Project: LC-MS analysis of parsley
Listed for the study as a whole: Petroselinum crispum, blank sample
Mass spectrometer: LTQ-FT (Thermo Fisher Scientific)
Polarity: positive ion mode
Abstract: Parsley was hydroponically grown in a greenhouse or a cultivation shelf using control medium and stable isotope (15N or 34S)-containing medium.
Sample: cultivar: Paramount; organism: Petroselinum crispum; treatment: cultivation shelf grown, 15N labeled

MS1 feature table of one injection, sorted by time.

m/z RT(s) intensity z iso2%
373.1267 1972 2.5e4 1 -
647.2770 1974 8.9e4 1 3
485.2240 1974 4.1e4 1 -
453.1930 1984 3.2e4 1 -
231.0503 1984 3.1e4 1 -
758.3099 1989 4.5e4 - -
325.1862 1989 3.4e4 1 -
609.2408 1989 1.6e4 1 -
471.1272 1991 9.6e4 1 4
882.3632 1991 1.8e4 1 -
429.1400 1993 3.2e4 1 -
464.1774 1993 2.7e4 - -
447.1507 1993 2.3e4 1 -
576.2150 1993 1.5e4 1 -
639.2555 1996 8.3e4 1 3
488.2714 1996 3.2e4 1 -
515.2033 1996 2.7e4 1 -
481.1694 1999 2.8e4 1 3
318.1553 1999 2.5e4 1 -
207.0916 1999 1.7e4 - -
377.0851 2001 3.8e4 1 -
507.2132 2001 3.0e4 1 -
356.1558 2001 2.8e4 1 -
339.1292 2001 2.3e4 1 -
384.1872 2001 1.9e4 - -
489.1379 2009 8.9e4 1 4
639.2197 2009 4.4e4 1 -
473.1642 2009 2.0e4 1 -
625.2038 2011 4.0e4 1 3
569.2504 2011 2.0e4 1 -
207.0915 2014 1.2e5 1 -
557.2864 2014 5.5e4 1 -
773.2160 2014 1.6e4 1 -
531.2347 2014 1.6e4 1 -
398.2031 2014 1.6e4 1 -
595.1926 2016 7.5e4 1 -
587.2611 2016 7.2e4 1 -
521.2010 2016 2.5e4 1 -
189.0680 2016 1.5e4 1 -
545.2140 2018 5.7e4 1 -
656.2700 2018 3.0e4 - -
337.1501 2018 2.4e4 - -
543.2353 2018 2.3e4 1 -
555.2715 2018 2.1e4 1 -
649.2988 2018 1.6e4 1 13
415.1607 2021 8.4e4 1 -
451.1821 2021 4.0e4 1 -
665.2364 2021 3.4e4 1 -
528.3032 2021 1.6e4 1 -
575.2614 2026 9.0e4 1 2
529.2509 2026 6.6e4 1 -
496.2405 2026 3.9e4 1 -
492.2091 2028 1.6e4 - -
337.1503 2031 5.5e4 1 -
613.1592 2031 2.4e4 1 14
910.3245 2031 2.2e4 1 -
339.0932 2033 4.8e4 - -
577.1580 2033 1.7e4 1 -
595.1502 2033 1.4e4 1 -
502.2155 2035 3.0e4 1 -
389.1093 2035 2.6e4 1 -
538.1793 2038 3.3e4 1 -
485.1075 2045 8.1e4 1 3
265.0926 2045 5.1e4 - -
321.0827 2045 3.4e4 1 -
893.2979 2045 3.3e4 1 -
619.2095 2045 2.2e4 2 -
482.2618 2045 1.9e4 - -
454.2299 2047 1.2e5 1 -
339.0932 2047 6.5e4 1 -
832.3494 2047 5.9e4 1 6
683.2795 2047 2.9e4 1 -
475.1598 2047 1.9e4 1 -
868.2354 2047 1.7e4 1 17
590.7671 2047 1.5e4 2 -
464.1666 2047 1.4e4 1 -
485.2400 2049 3.5e4 1 -
803.2948 2049 1.5e4 2 -
471.2456 2052 4.4e4 1 -
265.0925 2056 1.3e5 1 -
790.2598 2056 1.2e5 1 4
580.2219 2056 1.2e5 2 -
366.2134 2056 1.1e5 1 -
775.3040 2056 1.0e5 1 4
764.3072 2056 8.2e4 2 -
295.1032 2056 7.9e4 1 -
433.1720 2056 7.7e4 1 -
948.3926 2056 7.2e4 2 -
396.1366 2056 6.5e4 2 -
759.3302 2056 6.3e4 1 3
633.2633 2056 5.9e4 1 -
391.1589 2056 5.0e4 1 -
394.2449 2056 4.9e4 1 -
369.1768 2056 4.6e4 1 -
518.2467 2056 4.5e4 1 -
427.1465 2056 2.8e4 1 -
627.1590 2056 2.3e4 1 -
756.3211 2056 1.9e4 2 -
572.2360 2056 1.9e4 2 -
605.3044 2056 1.8e4 1 -
